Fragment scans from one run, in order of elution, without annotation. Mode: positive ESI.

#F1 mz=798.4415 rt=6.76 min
peakList:
- [164.108, 47]
- [194.117, 68]
- [234.109, 34]
- [297.217, 46]
- [356.164, 33]
- [407.701, 42]
- [415.690, 36]
- [458.256, 34]
- [465.276, 50]
- [466.273, 36]
- [669.380, 46]
- [672.301, 34]
- [723.405, 55]
- [724.408, 40]
- [778.459, 35]
- [780.514, 42]
- [796.483, 734]
- [798.440, 999]

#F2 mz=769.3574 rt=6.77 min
peakList:
- [132.102, 136]
- [152.109, 107]
- [170.117, 217]
- [180.101, 569]
- [181.103, 143]
- [196.131, 202]
- [198.112, 270]
- [214.143, 723]
- [215.145, 110]
- [283.203, 607]
- [298.082, 173]
- [311.196, 449]
- [312.199, 99]
- [346.080, 113]
- [424.278, 194]
- [442.291, 121]
- [767.356, 999]
- [769.355, 947]

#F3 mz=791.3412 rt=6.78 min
peakList:
- [164.107, 23]
- [220.096, 59]
- [333.180, 17]
- [351.192, 18]
- [366.066, 48]
- [368.066, 25]
- [579.202, 21]
- [581.203, 16]
- [676.257, 322]
- [677.261, 133]
- [678.259, 331]
- [679.257, 118]
- [680.259, 23]
- [771.364, 20]
- [776.463, 58]
- [777.462, 20]
- [789.342, 739]
- [791.342, 999]

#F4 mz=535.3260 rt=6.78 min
peakList:
- [109.023, 25]
- [127.041, 43]
- [127.151, 55]
- [169.045, 31]
- [187.059, 77]
- [205.069, 95]
- [213.077, 48]
- [239.236, 98]
- [285.127, 39]
- [313.275, 290]
- [314.275, 67]
- [331.283, 157]
- [332.288, 73]
- [406.727, 26]
- [407.701, 44]
- [424.196, 30]
- [517.345, 36]
- [535.325, 999]

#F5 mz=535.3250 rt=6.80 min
peakList:
- [109.026, 21]
- [127.038, 46]
- [145.050, 35]
- [153.051, 22]
- [154.062, 19]
- [169.046, 19]
- [213.085, 21]
- [239.237, 35]
- [240.239, 30]
- [271.155, 25]
- [313.276, 123]
- [314.279, 29]
- [331.284, 89]
- [332.290, 27]
- [423.202, 25]
- [463.235, 38]
- [535.326, 999]

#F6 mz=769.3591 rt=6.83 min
peakList:
- [152.107, 131]
- [170.118, 248]
- [180.102, 468]
- [181.107, 127]
- [198.112, 361]
- [199.118, 80]
- [212.990, 87]
- [214.143, 490]
- [214.989, 91]
- [283.201, 556]
- [298.082, 81]
- [300.075, 109]
- [311.197, 550]
- [312.202, 82]
- [424.280, 94]
- [442.293, 168]
- [767.359, 999]
- [769.357, 959]

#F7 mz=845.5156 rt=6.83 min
peakList:
- [483.267, 31]
- [661.378, 78]
- [662.386, 28]
- [663.379, 24]
- [672.405, 31]
- [673.416, 25]
- [674.424, 32]
- [739.466, 28]
- [756.453, 23]
- [757.470, 52]
- [758.474, 58]
- [759.470, 34]
- [774.478, 67]
- [775.480, 28]
- [842.526, 429]
- [842.664, 26]
- [843.529, 289]
- [845.514, 999]

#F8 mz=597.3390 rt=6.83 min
peakList:
- [114.092, 102]
- [126.052, 49]
- [140.071, 171]
- [142.086, 159]
- [143.091, 85]
- [170.118, 158]
- [224.128, 999]
- [225.130, 254]
- [226.143, 50]
- [242.141, 132]
- [243.141, 117]
- [356.208, 50]
- [595.403, 62]
- [597.337, 301]

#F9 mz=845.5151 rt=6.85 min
peakList:
- [661.383, 26]
- [662.397, 16]
- [672.407, 21]
- [673.416, 23]
- [675.403, 13]
- [705.392, 13]
- [721.397, 23]
- [728.475, 18]
- [756.463, 14]
- [757.465, 46]
- [758.476, 24]
- [774.481, 33]
- [775.480, 45]
- [841.502, 13]
- [842.451, 16]
- [842.522, 213]
- [843.524, 88]
- [845.515, 999]

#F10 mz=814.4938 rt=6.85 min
peakList:
- [180.101, 26]
- [283.201, 28]
- [284.205, 21]
- [290.173, 19]
- [424.275, 24]
- [425.287, 17]
- [426.288, 15]
- [434.233, 18]
- [690.373, 32]
- [691.369, 20]
- [695.433, 93]
- [696.436, 55]
- [752.503, 30]
- [753.497, 31]
- [793.512, 19]
- [794.520, 27]
- [796.479, 23]
- [814.495, 999]

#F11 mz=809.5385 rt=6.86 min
peakList:
- [180.102, 112]
- [198.111, 115]
- [214.144, 350]
- [215.151, 90]
- [222.185, 80]
- [283.202, 682]
- [284.201, 186]
- [297.216, 117]
- [298.219, 87]
- [311.198, 468]
- [312.197, 91]
- [424.281, 521]
- [425.286, 162]
- [695.435, 120]
- [792.509, 999]
- [793.514, 419]
- [794.518, 153]
- [805.505, 96]

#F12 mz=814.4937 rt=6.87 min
peakList:
- [214.144, 17]
- [283.202, 32]
- [291.176, 16]
- [452.229, 16]
- [600.366, 21]
- [690.362, 42]
- [691.369, 15]
- [695.432, 54]
- [696.436, 58]
- [713.449, 17]
- [752.487, 44]
- [753.489, 26]
- [770.464, 17]
- [771.461, 16]
- [793.518, 23]
- [796.487, 34]
- [797.501, 17]
- [814.493, 999]

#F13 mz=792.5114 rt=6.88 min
peakList:
- [180.101, 147]
- [194.114, 87]
- [198.113, 156]
- [214.143, 434]
- [283.201, 999]
- [284.206, 187]
- [297.214, 103]
- [311.195, 459]
- [312.199, 87]
- [424.280, 563]
- [425.287, 138]
- [676.261, 246]
- [677.255, 139]
- [678.252, 364]
- [679.254, 171]
- [789.336, 758]
- [790.341, 487]
- [792.510, 874]

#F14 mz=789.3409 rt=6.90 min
peakList:
- [180.099, 81]
- [214.143, 99]
- [220.095, 38]
- [283.200, 338]
- [311.198, 149]
- [312.198, 45]
- [368.068, 68]
- [424.279, 133]
- [442.293, 42]
- [490.250, 46]
- [676.258, 306]
- [677.256, 138]
- [678.254, 265]
- [679.253, 145]
- [768.367, 44]
- [769.356, 91]
- [770.351, 59]
- [789.340, 999]

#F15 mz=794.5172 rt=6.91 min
peakList:
- [214.144, 219]
- [283.202, 352]
- [284.203, 129]
- [311.196, 360]
- [312.199, 120]
- [424.281, 295]
- [425.284, 130]
- [670.384, 106]
- [678.253, 504]
- [679.260, 197]
- [680.259, 110]
- [776.455, 128]
- [777.451, 90]
- [790.336, 219]
- [791.340, 999]
- [791.501, 104]
- [792.344, 644]
- [792.508, 288]

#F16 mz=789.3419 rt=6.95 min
peakList:
- [164.106, 34]
- [180.100, 55]
- [214.142, 73]
- [220.092, 127]
- [283.205, 44]
- [284.203, 38]
- [311.199, 85]
- [558.319, 33]
- [581.211, 30]
- [676.257, 420]
- [676.339, 44]
- [677.256, 163]
- [678.255, 364]
- [679.255, 83]
- [769.359, 103]
- [770.359, 41]
- [785.491, 31]
- [789.341, 999]

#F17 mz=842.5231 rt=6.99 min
peakList:
- [345.217, 42]
- [472.343, 53]
- [661.377, 115]
- [672.407, 70]
- [673.409, 96]
- [674.411, 79]
- [675.402, 53]
- [721.449, 72]
- [739.457, 69]
- [740.473, 54]
- [746.436, 44]
- [755.447, 51]
- [757.467, 172]
- [758.471, 88]
- [823.520, 55]
- [839.427, 45]
- [840.508, 650]
- [842.523, 999]

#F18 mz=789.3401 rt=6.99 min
peakList:
- [180.100, 47]
- [214.143, 80]
- [220.091, 80]
- [283.202, 82]
- [297.213, 53]
- [311.197, 122]
- [366.060, 56]
- [368.060, 41]
- [424.278, 96]
- [676.250, 349]
- [677.260, 122]
- [678.253, 255]
- [679.260, 54]
- [691.294, 42]
- [769.352, 115]
- [770.361, 45]
- [776.459, 42]
- [789.340, 999]

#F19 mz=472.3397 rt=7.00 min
peakList:
- [436.764, 50]
- [452.332, 81]
- [472.339, 999]

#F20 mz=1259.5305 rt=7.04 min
peakList:
- [155.069, 332]
- [173.080, 66]
- [241.108, 154]
- [327.144, 103]
- [367.140, 60]
- [467.194, 68]
- [540.207, 69]
- [725.310, 150]
- [729.287, 90]
- [815.338, 85]
- [817.350, 55]
- [898.381, 88]
- [901.364, 78]
- [1069.448, 70]
- [1155.472, 66]
- [1159.476, 59]
- [1255.569, 92]
- [1259.532, 999]

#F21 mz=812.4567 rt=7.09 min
peakList:
- [164.107, 53]
- [283.202, 156]
- [284.200, 112]
- [411.172, 51]
- [457.309, 117]
- [600.365, 51]
- [672.297, 79]
- [695.440, 124]
- [737.430, 53]
- [738.425, 118]
- [792.510, 69]
- [793.508, 70]
- [812.456, 999]

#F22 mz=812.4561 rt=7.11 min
peakList:
- [283.208, 81]
- [297.218, 49]
- [312.195, 54]
- [424.278, 78]
- [439.306, 48]
- [479.295, 99]
- [690.375, 43]
- [695.421, 46]
- [737.432, 82]
- [738.427, 40]
- [752.496, 50]
- [792.511, 57]
- [793.516, 108]
- [810.427, 53]
- [810.486, 81]
- [812.457, 999]

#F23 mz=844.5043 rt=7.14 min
peakList:
- [273.176, 49]
- [448.251, 48]
- [531.338, 43]
- [537.318, 39]
- [637.331, 34]
- [661.368, 55]
- [673.420, 37]
- [675.395, 99]
- [676.402, 54]
- [741.433, 57]
- [742.456, 37]
- [757.461, 76]
- [759.450, 132]
- [760.450, 45]
- [840.506, 128]
- [841.509, 149]
- [842.520, 314]
- [844.501, 999]

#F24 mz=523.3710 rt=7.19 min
peakList:
- [149.095, 32]
- [273.180, 999]
- [274.183, 190]
- [275.186, 35]
- [291.188, 53]
- [314.200, 24]
- [523.368, 667]

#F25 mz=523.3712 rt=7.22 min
peakList:
- [273.179, 999]
- [274.183, 175]
- [291.192, 100]
- [521.311, 44]
- [523.369, 532]

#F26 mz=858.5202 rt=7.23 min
peakList:
- [205.123, 42]
- [376.316, 46]
- [442.327, 430]
- [443.333, 102]
- [447.264, 57]
- [546.365, 62]
- [651.359, 45]
- [661.376, 165]
- [662.383, 91]
- [689.409, 115]
- [690.418, 50]
- [755.454, 45]
- [771.488, 72]
- [773.463, 108]
- [774.471, 91]
- [819.540, 55]
- [856.534, 278]
- [858.519, 999]

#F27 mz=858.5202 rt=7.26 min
peakList:
- [205.122, 67]
- [273.185, 67]
- [364.171, 49]
- [442.329, 999]
- [443.332, 98]
- [651.358, 77]
- [661.376, 135]
- [689.408, 94]
- [690.416, 107]
- [746.417, 54]
- [755.456, 83]
- [756.448, 94]
- [771.479, 117]
- [772.495, 115]
- [773.471, 84]
- [774.462, 127]
- [856.542, 231]
- [858.519, 905]

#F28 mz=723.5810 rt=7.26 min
peakList:
- [100.113, 116]
- [170.116, 91]
- [180.102, 110]
- [198.111, 81]
- [220.094, 99]
- [222.184, 130]
- [228.159, 221]
- [285.172, 96]
- [297.218, 116]
- [303.184, 88]
- [311.198, 103]
- [325.214, 143]
- [438.297, 77]
- [614.377, 881]
- [615.379, 109]
- [705.479, 999]
- [706.481, 500]
- [707.487, 131]

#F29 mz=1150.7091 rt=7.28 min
peakList:
- [852.522, 76]
- [853.501, 33]
- [963.590, 54]
- [978.573, 52]
- [1047.667, 72]
- [1048.646, 54]
- [1078.663, 76]
- [1150.707, 999]

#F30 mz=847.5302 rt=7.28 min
peakList:
- [219.108, 31]
- [273.179, 31]
- [401.269, 38]
- [442.328, 63]
- [443.336, 46]
- [444.326, 51]
- [483.258, 56]
- [561.394, 41]
- [675.393, 45]
- [721.396, 46]
- [722.393, 59]
- [731.490, 32]
- [776.495, 52]
- [783.469, 41]
- [834.561, 64]
- [844.492, 348]
- [845.500, 340]
- [847.532, 999]

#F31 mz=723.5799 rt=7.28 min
peakList:
- [100.113, 135]
- [180.099, 141]
- [228.162, 176]
- [285.170, 109]
- [290.169, 109]
- [297.217, 88]
- [303.183, 119]
- [303.215, 98]
- [311.195, 154]
- [325.215, 122]
- [472.335, 89]
- [600.363, 90]
- [614.377, 797]
- [615.386, 102]
- [705.478, 999]
- [706.482, 488]
- [707.483, 109]
- [721.487, 92]

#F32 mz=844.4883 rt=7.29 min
peakList:
- [273.178, 114]
- [274.177, 87]
- [285.237, 65]
- [442.332, 163]
- [661.366, 66]
- [673.402, 99]
- [705.387, 80]
- [721.372, 72]
- [722.396, 64]
- [725.416, 120]
- [730.492, 80]
- [742.447, 76]
- [757.480, 65]
- [776.497, 97]
- [840.514, 200]
- [841.506, 80]
- [842.524, 226]
- [844.488, 999]

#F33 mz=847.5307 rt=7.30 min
peakList:
- [100.111, 23]
- [100.989, 24]
- [210.145, 31]
- [353.140, 18]
- [442.330, 45]
- [443.335, 37]
- [453.216, 19]
- [705.398, 19]
- [706.395, 18]
- [721.394, 31]
- [722.398, 34]
- [730.495, 21]
- [776.494, 53]
- [777.499, 22]
- [843.512, 33]
- [844.493, 98]
- [845.494, 90]
- [847.531, 999]

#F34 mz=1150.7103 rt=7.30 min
peakList:
- [335.175, 43]
- [1047.639, 88]
- [1067.676, 41]
- [1106.672, 56]
- [1150.710, 999]

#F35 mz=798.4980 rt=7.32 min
peakList:
- [135.078, 78]
- [273.179, 328]
- [297.215, 96]
- [301.206, 99]
- [303.188, 69]
- [345.175, 109]
- [363.185, 222]
- [442.328, 185]
- [523.374, 212]
- [573.325, 64]
- [573.389, 87]
- [781.373, 77]
- [794.516, 75]
- [795.427, 78]
- [795.527, 84]
- [796.424, 115]
- [796.504, 65]
- [798.498, 999]

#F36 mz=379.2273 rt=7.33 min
peakList:
- [177.115, 30]
- [195.123, 233]
- [196.127, 42]
- [376.323, 29]
- [377.260, 48]
- [377.321, 37]
- [379.228, 999]

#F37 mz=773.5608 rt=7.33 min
peakList:
- [162.090, 64]
- [194.116, 143]
- [196.133, 638]
- [214.143, 198]
- [273.179, 999]
- [274.185, 205]
- [303.183, 55]
- [336.218, 88]
- [523.375, 96]
- [546.420, 129]
- [771.416, 55]
- [773.560, 510]

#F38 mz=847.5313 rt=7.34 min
peakList:
- [273.180, 10]
- [396.183, 7]
- [483.263, 8]
- [548.347, 16]
- [596.338, 8]
- [663.406, 10]
- [705.388, 8]
- [721.391, 19]
- [722.393, 9]
- [730.488, 11]
- [731.485, 17]
- [748.446, 7]
- [758.478, 7]
- [759.468, 8]
- [776.494, 39]
- [777.497, 15]
- [844.503, 20]
- [847.531, 999]

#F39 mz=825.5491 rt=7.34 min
peakList:
- [134.097, 164]
- [162.091, 335]
- [183.149, 134]
- [190.086, 307]
- [224.200, 216]
- [228.158, 126]
- [297.218, 308]
- [300.192, 130]
- [325.212, 199]
- [365.281, 220]
- [372.228, 136]
- [438.294, 236]
- [523.385, 173]
- [709.449, 299]
- [766.506, 163]
- [806.527, 426]
- [807.532, 169]
- [825.547, 999]

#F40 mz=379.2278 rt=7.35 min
peakList:
- [133.088, 96]
- [135.082, 42]
- [177.110, 118]
- [195.123, 327]
- [376.314, 46]
- [377.324, 108]
- [379.228, 999]

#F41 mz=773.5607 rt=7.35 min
peakList:
- [194.117, 160]
- [196.133, 399]
- [273.140, 94]
- [273.181, 999]
- [274.181, 184]
- [285.176, 72]
- [303.185, 74]
- [326.183, 89]
- [382.273, 69]
- [523.366, 65]
- [546.416, 52]
- [547.421, 53]
- [769.437, 71]
- [773.560, 440]

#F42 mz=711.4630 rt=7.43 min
peakList:
- [180.101, 101]
- [198.113, 80]
- [214.141, 104]
- [224.203, 88]
- [283.204, 140]
- [311.197, 77]
- [355.275, 51]
- [424.277, 66]
- [442.278, 51]
- [602.377, 570]
- [603.378, 126]
- [643.475, 999]
- [644.481, 446]
- [645.481, 94]
- [646.496, 93]
- [693.478, 367]
- [694.483, 255]
- [708.486, 57]

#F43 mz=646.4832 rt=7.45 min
peakList:
- [643.477, 999]
- [644.480, 725]
- [646.481, 28]

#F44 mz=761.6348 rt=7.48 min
peakList:
- [138.103, 27]
- [140.070, 32]
- [178.118, 28]
- [192.134, 69]
- [207.160, 45]
- [221.170, 31]
- [262.178, 631]
- [263.179, 110]
- [267.159, 37]
- [320.212, 36]
- [374.302, 97]
- [375.302, 27]
- [377.152, 30]
- [390.300, 30]
- [392.241, 27]
- [392.313, 999]
- [393.316, 264]
- [394.320, 45]

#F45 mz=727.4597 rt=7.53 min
peakList:
- [374.303, 999]
- [375.304, 314]
- [376.311, 33]
- [614.379, 39]
- [615.375, 20]
- [727.461, 111]

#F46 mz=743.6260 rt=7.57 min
peakList:
- [163.024, 34]
- [374.303, 999]
- [374.357, 107]
- [375.307, 234]
- [376.312, 43]
- [382.251, 35]
- [390.272, 167]
- [391.279, 70]
- [392.270, 50]
- [392.311, 35]
- [711.523, 39]
- [741.461, 60]

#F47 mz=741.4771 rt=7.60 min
peakList:
- [121.098, 39]
- [234.105, 60]
- [290.177, 50]
- [374.304, 999]
- [375.307, 204]
- [390.276, 181]
- [392.320, 88]
- [628.392, 194]
- [629.397, 175]
- [720.497, 42]
- [741.477, 553]

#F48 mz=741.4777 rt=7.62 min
peakList:
- [175.148, 49]
- [209.118, 44]
- [234.109, 108]
- [290.174, 76]
- [348.208, 36]
- [374.302, 603]
- [375.306, 118]
- [390.292, 35]
- [392.311, 65]
- [417.290, 35]
- [493.262, 38]
- [531.344, 74]
- [532.346, 39]
- [614.369, 80]
- [628.395, 534]
- [629.400, 248]
- [630.400, 102]
- [741.476, 999]

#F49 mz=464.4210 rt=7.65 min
peakList:
- [102.088, 48]
- [166.157, 111]
- [184.168, 67]
- [209.160, 57]
- [226.191, 999]
- [227.193, 113]
- [464.422, 753]

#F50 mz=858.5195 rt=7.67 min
peakList:
- [205.122, 21]
- [374.299, 22]
- [447.256, 36]
- [505.335, 22]
- [533.333, 24]
- [546.365, 33]
- [607.360, 23]
- [651.358, 29]
- [689.409, 109]
- [690.410, 40]
- [710.452, 27]
- [755.456, 48]
- [756.461, 30]
- [773.465, 81]
- [774.467, 81]
- [775.467, 21]
- [840.496, 28]
- [858.518, 999]

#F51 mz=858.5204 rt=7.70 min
peakList:
- [100.114, 50]
- [374.302, 36]
- [375.305, 34]
- [447.255, 56]
- [533.328, 34]
- [545.350, 33]
- [546.365, 49]
- [651.357, 35]
- [689.413, 152]
- [690.407, 47]
- [710.451, 30]
- [755.455, 58]
- [756.453, 91]
- [773.473, 81]
- [774.459, 68]
- [775.464, 77]
- [840.520, 38]
- [858.520, 999]

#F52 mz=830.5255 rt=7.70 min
peakList:
- [212.121, 41]
- [374.300, 85]
- [375.304, 46]
- [440.293, 59]
- [704.375, 43]
- [711.467, 59]
- [766.516, 52]
- [768.528, 56]
- [828.499, 75]
- [830.524, 999]

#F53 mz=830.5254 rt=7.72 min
peakList:
- [298.217, 20]
- [374.300, 39]
- [375.306, 30]
- [448.242, 26]
- [457.257, 24]
- [490.329, 20]
- [688.383, 30]
- [704.392, 21]
- [711.464, 81]
- [712.469, 33]
- [768.529, 65]
- [769.524, 29]
- [786.498, 22]
- [787.503, 28]
- [813.523, 35]
- [814.524, 27]
- [828.521, 44]
- [830.526, 999]

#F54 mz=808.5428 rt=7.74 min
peakList:
- [166.120, 57]
- [184.133, 68]
- [194.117, 297]
- [224.205, 76]
- [228.160, 398]
- [297.217, 999]
- [297.301, 48]
- [298.219, 264]
- [299.231, 71]
- [325.212, 598]
- [326.216, 171]
- [365.283, 50]
- [374.303, 147]
- [438.295, 648]
- [439.297, 131]
- [440.311, 55]
- [539.348, 68]
- [808.542, 961]

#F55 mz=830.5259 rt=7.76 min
peakList:
- [228.160, 10]
- [292.189, 11]
- [297.211, 14]
- [326.210, 10]
- [448.238, 9]
- [466.257, 9]
- [704.382, 23]
- [705.388, 12]
- [711.467, 54]
- [712.467, 26]
- [729.474, 10]
- [768.522, 18]
- [769.524, 18]
- [786.495, 18]
- [809.545, 9]
- [812.510, 22]
- [813.516, 13]
- [830.526, 999]

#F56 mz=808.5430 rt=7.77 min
peakList:
- [184.134, 59]
- [194.116, 196]
- [195.122, 70]
- [212.129, 73]
- [224.199, 55]
- [228.159, 626]
- [229.163, 83]
- [297.218, 984]
- [298.219, 256]
- [325.212, 614]
- [326.216, 156]
- [327.221, 42]
- [374.301, 123]
- [438.295, 635]
- [439.299, 159]
- [440.309, 57]
- [790.539, 36]
- [808.541, 999]

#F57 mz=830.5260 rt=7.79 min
peakList:
- [298.221, 16]
- [325.210, 13]
- [329.182, 10]
- [405.274, 11]
- [438.293, 11]
- [448.239, 14]
- [579.337, 13]
- [704.384, 30]
- [705.395, 12]
- [711.465, 43]
- [712.468, 29]
- [729.473, 14]
- [768.528, 13]
- [769.525, 17]
- [786.493, 22]
- [787.508, 11]
- [812.514, 13]
- [830.527, 999]

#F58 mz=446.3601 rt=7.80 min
peakList:
- [203.182, 69]
- [329.207, 49]
- [381.347, 62]
- [399.362, 67]
- [409.341, 56]
- [418.335, 64]
- [427.361, 59]
- [428.361, 50]
- [446.359, 999]

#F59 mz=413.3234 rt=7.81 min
peakList:
- [119.082, 35]
- [143.087, 23]
- [149.060, 23]
- [157.098, 57]
- [159.116, 26]
- [191.103, 22]
- [211.141, 37]
- [251.175, 31]
- [375.303, 30]
- [393.306, 41]
- [411.214, 25]
- [411.321, 111]
- [413.323, 999]

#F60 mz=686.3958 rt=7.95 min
peakList:
- [199.143, 65]
- [337.104, 109]
- [374.306, 161]
- [405.277, 69]
- [683.405, 69]
- [684.462, 105]
- [686.397, 999]

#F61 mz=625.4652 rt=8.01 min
peakList:
- [394.977, 46]
- [622.026, 121]
- [623.032, 63]
- [623.446, 39]
- [625.465, 999]

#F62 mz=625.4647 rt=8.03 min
peakList:
- [255.108, 61]
- [291.147, 38]
- [311.946, 64]
- [477.997, 52]
- [540.001, 75]
- [622.027, 408]
- [623.035, 90]
- [623.373, 56]
- [625.464, 999]

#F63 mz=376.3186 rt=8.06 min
peakList:
- [374.303, 360]
- [376.319, 999]

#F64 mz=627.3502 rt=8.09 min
peakList:
- [109.102, 39]
- [259.243, 34]
- [305.246, 23]
- [313.272, 52]
- [431.280, 30]
- [467.370, 30]
- [475.298, 28]
- [476.304, 38]
- [538.257, 27]
- [566.245, 30]
- [624.401, 79]
- [625.262, 122]
- [625.395, 62]
- [625.464, 156]
- [627.351, 999]

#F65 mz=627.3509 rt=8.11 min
peakList:
- [172.099, 64]
- [269.147, 40]
- [289.100, 60]
- [321.245, 36]
- [325.213, 47]
- [327.242, 72]
- [383.229, 36]
- [398.204, 59]
- [466.236, 41]
- [475.306, 61]
- [503.240, 41]
- [624.398, 94]
- [625.262, 125]
- [625.320, 46]
- [625.406, 82]
- [625.463, 125]
- [627.351, 999]

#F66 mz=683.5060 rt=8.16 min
peakList:
- [149.060, 33]
- [376.320, 24]
- [680.426, 35]
- [681.413, 27]
- [683.506, 999]

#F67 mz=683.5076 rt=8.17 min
peakList:
- [149.060, 22]
- [376.315, 22]
- [681.397, 15]
- [681.433, 29]
- [683.508, 999]

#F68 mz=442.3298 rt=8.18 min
peakList:
- [333.125, 68]
- [412.316, 81]
- [425.336, 104]
- [440.324, 81]
- [442.328, 999]

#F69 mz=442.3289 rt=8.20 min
peakList:
- [107.083, 61]
- [134.062, 51]
- [177.075, 51]
- [412.315, 96]
- [414.332, 55]
- [425.353, 33]
- [440.319, 47]
- [442.329, 999]

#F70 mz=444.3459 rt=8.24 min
peakList:
- [108.039, 9]
- [119.087, 6]
- [136.073, 7]
- [147.113, 8]
- [161.078, 8]
- [177.075, 7]
- [178.084, 23]
- [179.091, 16]
- [180.100, 9]
- [181.069, 9]
- [211.081, 8]
- [233.136, 11]
- [412.321, 13]
- [413.317, 7]
- [414.336, 47]
- [415.338, 16]
- [442.329, 205]
- [444.345, 999]

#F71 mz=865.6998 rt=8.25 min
peakList:
- [414.336, 26]
- [442.328, 199]
- [443.330, 76]
- [444.345, 999]
- [445.349, 357]
- [446.348, 33]

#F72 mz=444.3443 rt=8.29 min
peakList:
- [108.040, 16]
- [109.049, 11]
- [173.094, 15]
- [179.096, 32]
- [412.315, 42]
- [413.320, 9]
- [414.336, 57]
- [415.338, 19]
- [425.338, 14]
- [426.326, 10]
- [442.329, 104]
- [442.393, 15]
- [444.344, 999]

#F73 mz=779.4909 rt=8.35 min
peakList:
- [439.336, 29]
- [495.254, 30]
- [500.374, 28]
- [503.330, 34]
- [551.283, 84]
- [552.289, 28]
- [575.343, 28]
- [709.421, 26]
- [762.485, 26]
- [764.470, 36]
- [777.461, 26]
- [779.489, 999]

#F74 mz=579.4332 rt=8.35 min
peakList:
- [149.063, 30]
- [211.105, 58]
- [271.171, 47]
- [301.210, 999]
- [302.217, 126]
- [303.219, 39]
- [325.210, 270]
- [326.218, 36]
- [327.232, 79]
- [577.401, 141]
- [579.433, 753]

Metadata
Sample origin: Cyanobacteria
Mass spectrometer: maXis
Project: Cyanobacteria Plate 32 33 34
Tags: cyanobacterial extracts
